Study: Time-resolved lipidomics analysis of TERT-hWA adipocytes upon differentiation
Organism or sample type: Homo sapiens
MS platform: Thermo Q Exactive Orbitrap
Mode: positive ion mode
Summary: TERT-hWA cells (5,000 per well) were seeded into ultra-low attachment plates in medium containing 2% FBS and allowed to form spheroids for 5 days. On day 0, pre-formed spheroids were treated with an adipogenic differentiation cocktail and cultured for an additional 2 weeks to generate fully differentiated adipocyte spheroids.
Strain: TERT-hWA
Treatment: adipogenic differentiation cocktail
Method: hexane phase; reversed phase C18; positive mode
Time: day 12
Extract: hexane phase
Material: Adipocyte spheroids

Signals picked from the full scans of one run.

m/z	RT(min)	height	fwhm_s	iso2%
513.3716	25.98	8.9e4	579	-
990.9432	26.03	1.1e5	19	-
606.7877	26.03	4.9e4	42	-
252.1809	26.07	5.6e4	212	-
379.2527	26.07	5.2e4	32	-
602.8508	26.11	6.4e4	267	-
563.8221	26.16	5.8e4	82	-
429.8440	26.16	5.4e4	149	-
297.2791	26.16	5.2e4	42	-
362.2272	26.16	4.1e4	16	-
355.2820	26.20	5.2e4	16	-
332.3315	26.20	4.9e4	96	-
585.4497	26.20	4.6e4	40	-
766.5817	26.20	4.3e4	21	-
539.5428	26.25	4.8e4	16	-
389.2542	26.25	4.8e4	27	-
761.2213	26.25	4.5e4	45	-
283.1756	26.29	4.6e4	50	-
377.2689	26.34	4.4e4	56	-
964.9276	26.38	4.7e4	16	-
361.8562	26.38	4.6e4	27	-
385.2354	26.47	5.1e4	122	-
309.1313	26.47	4.5e4	21	-
266.1965	26.47	4.4e4	19	-
267.2686	26.47	4.1e4	24	-
281.2110	26.47	4.0e4	24	-
335.1749	26.51	6.8e4	276	-
305.1722	26.51	5.9e4	16	-
278.2693	26.51	5.5e4	186	-
686.4402	26.60	6.3e4	214	-
272.2224	26.65	5.2e4	253	-
432.2815	26.65	5.0e4	42	-
402.3581	26.65	4.4e4	64	-
377.3267	26.69	7.5e4	630	-
295.1156	26.69	5.2e4	136	-
352.2480	26.73	1.3e5	656	-
647.4599	26.78	3.8e5	648	-
462.1471	26.78	8.5e4	175	-
259.2055	26.78	4.7e4	21	-
311.2206	26.78	4.7e4	45	-
332.9994	26.82	8.0e4	600	-
700.2554	26.87	1.1e5	779	-
385.7758	26.87	7.7e4	467	-
851.7892	26.87	4.6e4	16	-
251.2005	26.91	1.6e5	728	-
389.3464	26.91	6.6e4	605	-
877.8054	26.91	5.5e4	80	-
553.1984	26.91	4.9e4	106	-
583.3785	26.96	6.5e4	66	-
378.2129	26.96	6.2e4	379	-
361.8562	26.96	4.7e4	24	-
263.6846	27.00	1.5e5	103	-
516.4270	27.00	1.0e5	294	-
613.1832	27.00	9.1e4	785	-
419.3522	27.00	6.5e4	289	-
379.2528	27.00	6.3e4	191	-
384.3472	27.00	6.0e4	263	-
761.2213	27.00	5.2e4	48	-
311.2947	27.00	5.1e4	93	-
266.8499	27.00	5.0e4	50	-
327.1786	27.00	4.7e4	24	-
648.4631	27.04	1.9e5	504	-
356.2794	27.04	1.2e5	718	-
448.3510	27.04	9.8e4	638	-
846.7557	27.04	6.2e4	48	-
529.4621	27.04	6.0e4	138	-
305.1724	27.04	5.8e4	50	-
341.2676	27.04	5.0e4	21	-
273.1849	27.09	2.5e5	662	-
420.3197	27.09	2.1e5	635	-
256.8508	27.09	1.5e5	223	-
391.2583	27.09	5.6e4	305	-
832.2412	27.09	5.4e4	48	-
295.2632	27.09	5.0e4	114	-
498.4004	27.09	4.9e4	29	-
279.1432	27.09	4.8e4	42	-
315.2533	27.13	1.3e5	675	-
257.1907	27.13	1.2e5	635	-
299.2582	27.13	9.2e4	779	-
366.2529	27.13	8.0e4	207	-
377.2689	27.13	5.6e4	101	-
794.7237	27.13	4.5e4	26	-
267.2686	27.13	4.1e4	29	-
527.3655	27.18	1.8e5	191	-
285.9648	27.18	8.7e4	451	-
493.4450	27.18	7.3e4	260	-
334.4791	27.18	7.1e4	56	-
405.8493	27.18	6.8e4	170	-
520.4374	27.18	6.8e4	398	-
400.8847	27.18	6.2e4	69	-
391.2639	27.18	4.3e4	19	-
774.2742	27.18	4.0e4	24	-
361.2223	27.22	3.4e5	879	-
447.3475	27.22	3.0e5	675	-
320.8716	27.22	1.3e5	207	-
295.2268	27.22	1.1e5	790	-
336.5680	27.22	1.1e5	119	-
263.9355	27.22	9.4e4	138	-
460.3064	27.22	7.5e4	638	-
446.3054	27.22	7.2e4	74	-
666.6879	27.22	6.4e4	447	-
316.2121	27.22	6.3e4	300	-
281.2109	27.22	5.7e4	332	-
271.1899	27.22	5.2e4	353	-
257.2113	27.22	5.1e4	24	-
399.2298	27.26	2.5e5	736	-
262.9129	27.26	2.3e5	385	-
255.1594	27.26	2.1e5	715	-
330.9002	27.26	1.8e5	457	-
289.2739	27.26	1.8e5	723	-
269.2478	27.26	1.7e5	718	-
411.1726	27.26	1.3e5	659	-
269.1744	27.26	9.7e4	726	-
322.8686	27.26	9.2e4	239	-
381.3411	27.26	6.6e4	406	-
416.3741	27.26	5.4e4	72	-
251.0470	27.31	3.1e5	715	-
475.4155	27.31	2.6e5	422	-
624.2370	27.31	2.3e5	723	-
255.2321	27.31	1.9e5	742	-
546.3435	27.31	1.6e5	712	-
593.5988	27.31	1.6e5	726	-
256.2637	27.31	1.4e5	793	-
347.8905	27.31	1.2e5	215	-
531.4782	27.31	1.1e5	339	-
754.3385	27.31	8.4e4	497	-
326.3420	27.31	5.6e4	297	-
297.2791	27.31	5.5e4	178	-
399.3474	27.31	5.2e4	170	-
258.1704	27.31	5.1e4	226	-
444.8777	27.31	5.0e4	26	-
538.1451	27.31	4.8e4	16	-
408.3325	27.31	4.7e4	37	-
433.3318	27.35	1.5e5	667	-
334.1863	27.35	7.2e4	334	-
330.1701	27.35	6.5e4	313	-
341.0940	27.35	4.9e4	45	-
297.2425	27.40	2.9e5	801	-
252.9975	27.40	1.2e5	648	-
548.3758	27.40	8.4e4	215	-
386.9190	27.40	7.8e4	273	-
488.3955	27.40	6.8e4	215	-
544.4580	27.40	5.9e4	80	-
349.2370	27.40	5.7e4	313	-
796.7397	27.40	5.7e4	103	-
295.1156	27.40	5.3e4	98	-
341.3054	27.40	5.2e4	48	-
585.3760	27.40	5.2e4	53	-
567.5743	27.40	5.1e4	133	-
254.8240	27.40	4.6e4	24	-
601.4719	27.40	4.3e4	50	-
331.2027	27.44	2.9e5	654	-
378.2489	27.44	2.8e5	952	-
459.3028	27.44	2.2e5	726	-
328.0817	27.44	1.9e5	662	-
625.2377	27.44	1.3e5	728	-
318.1912	27.44	9.5e4	785	-
476.4189	27.44	8.3e4	438	-
371.1628	27.44	7.7e4	562	-
272.2588	27.44	7.3e4	600	-
335.1749	27.44	5.5e4	29	-
293.8687	27.44	5.0e4	19	-
371.1014	27.44	4.6e4	21	-
538.1647	27.48	1.4e5	616	-
370.1290	27.48	1.3e5	656	-
441.7885	27.48	9.9e4	635	-
646.4602	27.48	8.2e4	605	-
638.6569	27.48	7.3e4	603	-
332.8402	27.48	6.9e4	494	-
485.3598	27.48	6.4e4	225	-
773.2756	27.48	6.1e4	247	-
701.2558	27.48	5.3e4	32	-
320.2069	27.48	4.5e4	32	-
391.3112	27.48	4.4e4	77	-
253.1801	27.53	1.4e5	683	-
277.1416	27.53	8.3e4	459	-
362.7594	27.53	7.3e4	178	-
264.8528	27.53	6.4e4	246	-
311.2203	27.53	6.3e4	268	-
368.2920	27.53	6.2e4	472	-
548.8767	27.53	6.2e4	95	-
283.1756	27.53	6.1e4	151	-
380.8272	27.53	6.0e4	130	-
311.1846	27.53	5.7e4	149	-
285.1692	27.53	4.7e4	34	-
764.5750	27.57	3.0e5	723	-
428.1993	27.57	1.2e5	718	-
563.3704	27.57	8.1e4	702	-
278.1317	27.57	6.4e4	540	-
330.3005	27.57	6.3e4	662	-
519.3605	27.57	5.8e4	209	-
363.3109	27.57	5.8e4	95	-
364.2336	27.57	5.7e4	53	-
338.3419	27.57	5.7e4	228	-
332.3315	27.57	5.1e4	37	-
851.7895	27.57	5.1e4	32	-
492.4419	27.62	2.1e5	308	-
414.3133	27.62	1.8e5	718	-
380.2799	27.62	1.3e5	608	-
687.2022	27.62	1.0e5	726	-
